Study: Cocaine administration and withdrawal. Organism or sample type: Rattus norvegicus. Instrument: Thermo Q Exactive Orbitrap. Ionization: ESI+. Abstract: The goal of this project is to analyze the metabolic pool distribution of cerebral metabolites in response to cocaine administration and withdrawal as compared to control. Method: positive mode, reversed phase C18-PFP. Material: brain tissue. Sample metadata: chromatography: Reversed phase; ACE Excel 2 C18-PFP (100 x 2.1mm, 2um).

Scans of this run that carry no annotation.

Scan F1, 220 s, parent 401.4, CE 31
229.6 1
251.8 2
273.7 1
295.5 3
339.4 1
370.6 1
384.3 79
392.7 100

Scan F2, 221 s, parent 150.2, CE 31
104.2 1
107.1 61
108.1 5
117.1 3
121.1 18
122.1 23
123.1 72
130.3 17
131.1 80
132.1 100
133.1 28
148.0 1
150.2 16

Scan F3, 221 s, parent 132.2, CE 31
86.2 100

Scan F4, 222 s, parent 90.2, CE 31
57.0 3
58.3 7
59.3 7
60.4 5
61.3 15
62.0 71
72.1 100
73.1 10
90.2 2

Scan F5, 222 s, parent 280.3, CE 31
205.0 1
207.2 7
219.2 5
234.2 100
235.2 15
236.2 6
263.1 2

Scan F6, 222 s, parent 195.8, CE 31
89.1 2
133.2 2
134.1 1
135.1 2
149.0 2
150.1 1
151.1 2
153.2 1
154.0 1
163.3 14
164.0 100
167.1 2
168.1 1
177.0 8
178.1 9
179.0 2
181.8 2

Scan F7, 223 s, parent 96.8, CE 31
55.2 100
57.1 1
67.2 8
69.1 97
79.2 95
81.2 8
97.1 8

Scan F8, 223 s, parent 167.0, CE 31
81.1 1
93.2 1
95.2 2
105.2 3
107.2 9
109.2 4
110.2 2
111.1 3
120.1 82
121.1 22
123.1 19
124.1 3
125.2 7
134.1 4
135.0 100
136.2 1
138.0 16
139.1 19
148.0 11
149.1 73
150.1 81
153.0 5

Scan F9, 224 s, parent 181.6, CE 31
133.2 49
134.1 100
135.1 35
136.2 4
149.1 5
150.1 2
161.0 2
162.0 3
163.0 4
164.2 1

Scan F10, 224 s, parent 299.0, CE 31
150.2 100

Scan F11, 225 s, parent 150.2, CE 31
122.2 12
123.1 7
130.1 20
131.1 98
132.1 100
133.1 15
148.1 3
150.2 25

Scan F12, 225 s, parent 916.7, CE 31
561.3 9
562.2 10
579.2 21
641.9 10
642.7 10
672.3 10
689.2 21
690.2 33
698.7 24
707.2 46
708.3 13
717.8 10
743.6 49
800.2 100
801.2 16
835.1 25
842.9 39
843.7 10
848.6 56
849.2 48
850.0 20
885.5 13

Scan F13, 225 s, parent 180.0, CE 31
59.1 3
119.1 7
120.3 1
121.1 9
122.2 1
132.0 8
133.1 28
134.1 18
135.2 2
147.0 2
148.1 1
151.1 5
152.2 2
161.1 52
162.3 15
163.1 100

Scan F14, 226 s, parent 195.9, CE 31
89.1 1
133.1 2
134.1 1
135.2 1
149.1 2
150.1 2
151.0 2
154.2 1
163.9 100
167.1 2
177.1 7
178.1 8
179.1 8
181.8 2

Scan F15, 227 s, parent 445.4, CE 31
133.2 1
207.5 1
221.1 2
229.6 4
243.1 1
251.6 9
265.2 2
273.5 5
295.5 6
317.5 2
339.5 2
384.2 2
392.7 4
406.4 1
414.7 3
428.3 100
436.7 50

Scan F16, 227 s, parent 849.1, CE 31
544.1 14
551.1 13
561.3 13
562.2 15
579.2 27
633.2 35
642.1 56
643.0 13
672.3 10
689.3 30
690.3 49
698.7 100
699.7 20
707.2 64
708.3 21
748.0 12
761.8 11
767.3 34
767.9 22
784.1 15
836.4 11
837.2 40

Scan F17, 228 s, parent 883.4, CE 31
531.8 7
627.4 9
631.1 15
633.5 33
677.6 100
678.6 20
725.3 11
732.3 47
733.0 22
760.0 6
777.5 7
789.2 24
791.2 6
826.4 7
827.8 6
828.5 6
832.5 20
834.1 70
835.0 9
862.1 11
867.1 9
868.8 6

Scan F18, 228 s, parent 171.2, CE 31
72.0 13
89.1 100
152.1 1
153.1 2

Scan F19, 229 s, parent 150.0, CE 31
73.3 1
89.2 1
93.2 2
103.3 1
104.2 3
105.1 2
106.4 2
107.2 7
109.3 1
117.1 3
118.1 2
121.0 44
122.1 35
123.1 68
130.1 12
131.1 86
132.1 100
133.2 27
148.1 1
150.1 25

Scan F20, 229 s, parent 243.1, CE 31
172.1 100
173.1 12
190.1 1
198.1 73
199.3 14
200.1 74
201.1 8
216.1 18
217.1 2
225.9 28
227.0 4
243.1 14

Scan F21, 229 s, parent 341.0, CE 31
156.0 2
171.1 100
298.2 1
310.2 6
311.2 2
322.2 1

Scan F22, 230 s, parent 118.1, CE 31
72.1 100

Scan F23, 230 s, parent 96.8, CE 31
55.2 44
67.1 8
68.2 3
69.1 77
79.1 100

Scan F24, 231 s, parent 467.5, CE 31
177.1 3
199.2 1
207.6 2
221.0 3
229.5 4
230.2 1
243.2 1
251.6 8
265.0 2
273.5 8
274.2 2
295.6 6
316.9 1
317.6 6
339.5 1
361.8 1
405.5 2
406.4 1
414.7 5
436.8 6
450.3 100
458.7 54

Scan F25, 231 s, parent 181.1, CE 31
123.2 1
132.2 3
133.2 61
134.2 100
135.1 22
136.1 2
149.0 32
153.2 1
161.0 2
162.0 4
163.1 8
164.2 1

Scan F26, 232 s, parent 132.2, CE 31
86.2 100

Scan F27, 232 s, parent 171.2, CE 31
72.1 11
89.1 100
97.2 1
124.0 3
125.1 7
135.1 3
139.1 2
143.2 2
152.1 10
153.1 11

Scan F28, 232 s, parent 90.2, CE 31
57.4 2
58.2 4
59.1 2
60.3 7
61.4 28
62.1 52
72.0 100
73.2 7
90.1 3

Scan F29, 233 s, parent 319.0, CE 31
150.2 14
151.2 12
167.2 11
188.2 32
261.3 15
262.3 11
263.3 13
272.3 54
276.2 19
277.2 19
286.1 21
287.2 25
288.1 18
290.3 16
291.3 10
299.5 33
300.2 100
301.2 66
302.0 18
310.8 13
312.9 11
319.1 10

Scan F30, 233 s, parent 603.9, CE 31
272.3 5
273.3 4
299.9 1
301.1 36
302.1 100
303.1 57
304.1 5
304.9 2
433.3 4
434.3 3
435.3 2
455.2 2
456.3 2
472.3 2
483.0 1
488.9 1
546.8 1
552.8 1
557.3 2
584.1 1
585.5 3
586.4 1

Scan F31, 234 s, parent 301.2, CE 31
133.1 62
134.1 100
135.1 3
270.2 2
271.2 11

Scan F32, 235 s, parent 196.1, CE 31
149.3 10
150.1 100
163.2 5
164.0 23

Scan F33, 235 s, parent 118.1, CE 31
72.1 100
100.1 1

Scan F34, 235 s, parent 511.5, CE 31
177.0 4
207.6 5
221.0 7
229.6 12
243.1 3
251.6 14
265.1 5
273.6 14
295.6 12
309.1 2
317.5 9
339.5 5
353.0 2
361.5 2
405.6 3
449.4 3
450.2 4
458.8 12
480.8 11
493.6 6
494.3 100
502.7 18

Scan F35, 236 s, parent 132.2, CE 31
86.1 100

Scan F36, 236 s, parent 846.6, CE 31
532.1 18
709.9 36
710.9 6
725.3 8
737.0 6
743.2 15
744.0 13
752.7 15
759.1 100
760.4 9
780.1 9
786.2 6
789.6 7
790.2 7
791.1 98
793.8 9
794.9 37
795.7 56
797.5 6
815.7 46
816.5 16
817.8 6

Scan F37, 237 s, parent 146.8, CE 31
73.1 2
85.1 48
86.1 100
87.2 8
88.1 11
91.1 4
100.1 29
101.1 19
102.0 18
103.0 7
104.1 7
105.2 11
109.2 3
110.1 3
114.1 13
115.1 33
118.1 39
119.2 19
127.0 3
128.1 88
129.1 68
130.1 11

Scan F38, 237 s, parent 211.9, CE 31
105.1 9
109.1 8
147.1 8
149.0 70
150.2 13
151.2 16
165.0 20
166.1 25
167.2 7
169.2 15
175.2 14
176.1 9
177.1 24
179.0 37
180.2 15
181.1 9
183.2 27
184.1 8
185.1 7
193.1 100
194.0 91
195.1 31

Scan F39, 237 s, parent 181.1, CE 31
132.3 4
133.1 62
134.1 100
135.1 22
136.2 1
149.1 26
153.1 1
160.9 2
162.0 4
163.1 7
164.1 1

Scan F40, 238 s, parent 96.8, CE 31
55.2 47
57.2 7
67.3 2
69.2 86
79.1 100

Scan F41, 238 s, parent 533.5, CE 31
177.0 4
199.0 3
207.5 4
221.0 9
229.6 14
243.0 5
251.6 19
265.0 4
273.6 14
295.6 15
309.1 3
317.5 10
339.5 6
353.1 3
383.5 4
405.7 3
427.8 3
471.7 5
480.8 15
502.8 16
516.3 100
524.7 11

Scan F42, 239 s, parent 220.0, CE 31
90.2 1
126.1 6
159.2 2
161.3 2
163.2 1
173.0 5
174.2 3
175.1 2
176.1 1
177.0 3
178.2 1
185.1 1
187.1 3
188.0 3
189.0 2
191.1 3
192.1 1
199.1 1
201.1 12
202.3 43
203.2 100
205.2 3

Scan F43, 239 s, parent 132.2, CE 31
86.1 100

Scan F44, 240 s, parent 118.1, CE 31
72.1 100

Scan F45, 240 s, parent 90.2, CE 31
57.1 6
58.2 2
59.4 3
60.3 7
61.4 19
62.1 64
72.0 100
73.1 3
90.2 1

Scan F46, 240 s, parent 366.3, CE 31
166.2 1
229.2 2
231.3 1
246.3 2
264.2 9
265.3 1
292.2 4
293.3 7
294.4 1
305.3 4
320.3 100
321.3 23
322.3 8
323.4 1

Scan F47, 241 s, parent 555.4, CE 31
177.1 7
199.1 5
207.6 6
221.1 16
229.7 16
243.1 7
251.6 23
265.0 7
273.6 18
295.5 12
309.1 4
317.5 10
339.6 5
353.2 6
361.6 4
397.1 4
405.7 5
449.8 3
493.8 8
502.9 21
524.9 19
538.3 100

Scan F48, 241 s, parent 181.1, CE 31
132.2 3
133.2 58
134.1 100
135.1 22
136.2 1
149.0 33
161.0 3
162.1 5
163.1 9
164.1 1

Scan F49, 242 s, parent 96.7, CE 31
55.1 73
64.7 1
67.2 8
69.1 90
79.0 100
97.0 11

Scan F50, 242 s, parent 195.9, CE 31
89.2 2
133.1 2
134.1 3
135.1 3
149.1 2
150.1 4
151.2 2
154.1 2
163.3 23
164.0 100
167.2 3
177.1 8
178.0 10
179.0 2
181.9 1

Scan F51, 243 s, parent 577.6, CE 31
177.2 7
199.2 5
207.7 9
221.2 22
229.5 13
243.1 9
251.6 20
265.1 9
272.9 5
273.6 18
295.5 13
317.5 7
339.6 6
449.3 5
471.4 6
503.0 6
515.5 7
516.3 8
524.8 19
546.9 25
559.5 5
560.3 100

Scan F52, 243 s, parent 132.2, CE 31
86.1 100

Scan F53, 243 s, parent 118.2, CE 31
72.1 100
91.1 2
100.1 1

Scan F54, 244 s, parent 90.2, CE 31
57.1 4
58.2 6
59.2 2
61.0 31
61.9 55
72.0 100
73.1 5

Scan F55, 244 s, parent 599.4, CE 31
177.1 7
207.6 12
221.1 22
229.5 20
243.0 10
251.6 26
265.1 8
273.4 32
295.4 26
309.0 6
317.5 11
339.4 10
353.1 8
397.1 7
493.5 9
537.7 10
546.8 27
547.5 7
568.7 21
569.4 11
581.7 20
582.4 100

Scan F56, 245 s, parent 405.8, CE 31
255.3 1
273.8 1
307.1 2
317.0 1
332.2 1
343.1 1
349.2 1
359.2 4
360.3 1
364.5 2
373.1 1
378.2 1
386.5 1
387.2 3
388.2 3
389.4 2
394.2 100
395.1 4
396.2 2

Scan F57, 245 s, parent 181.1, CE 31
132.3 5
133.2 66
134.1 100
135.1 20
136.1 1
149.0 36
160.9 2
162.1 4
163.0 5
164.1 1

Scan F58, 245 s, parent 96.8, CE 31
55.2 39
57.2 2
67.1 15
68.0 4
69.2 91
79.1 100

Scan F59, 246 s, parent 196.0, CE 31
133.3 2
134.2 19
135.1 15
136.1 3
137.2 1
139.2 1
149.1 2
150.1 2
151.1 9
152.1 2
154.2 1
161.0 3
163.3 14
164.0 100
167.1 4
168.1 3
177.1 7
178.1 8
179.2 2
181.7 2

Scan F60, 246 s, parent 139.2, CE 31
57.2 1
69.1 100
70.1 2
81.1 2
83.1 12
93.1 3
95.2 6
97.2 5
107.1 6
111.1 2
121.1 48
122.2 1
124.9 1
139.1 5

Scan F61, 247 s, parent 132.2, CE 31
86.2 100

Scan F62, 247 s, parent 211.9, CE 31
119.1 6
147.1 2
149.3 4
150.4 2
151.1 5
160.1 5
161.1 1
165.1 2
166.1 1
167.0 2
169.1 1
175.1 2
178.4 1
179.1 4
180.2 1
183.1 4
185.1 1
193.1 19
194.2 11
195.1 100

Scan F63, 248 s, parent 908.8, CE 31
538.1 32
541.4 4
579.1 5
624.4 5
636.9 29
637.6 6
670.4 3
689.4 2
690.3 3
693.5 9
707.2 24
708.2 7
721.4 2
723.3 2
723.9 4
738.7 40
795.1 32
828.9 2
834.8 52
840.6 100
841.9 4
842.8 2
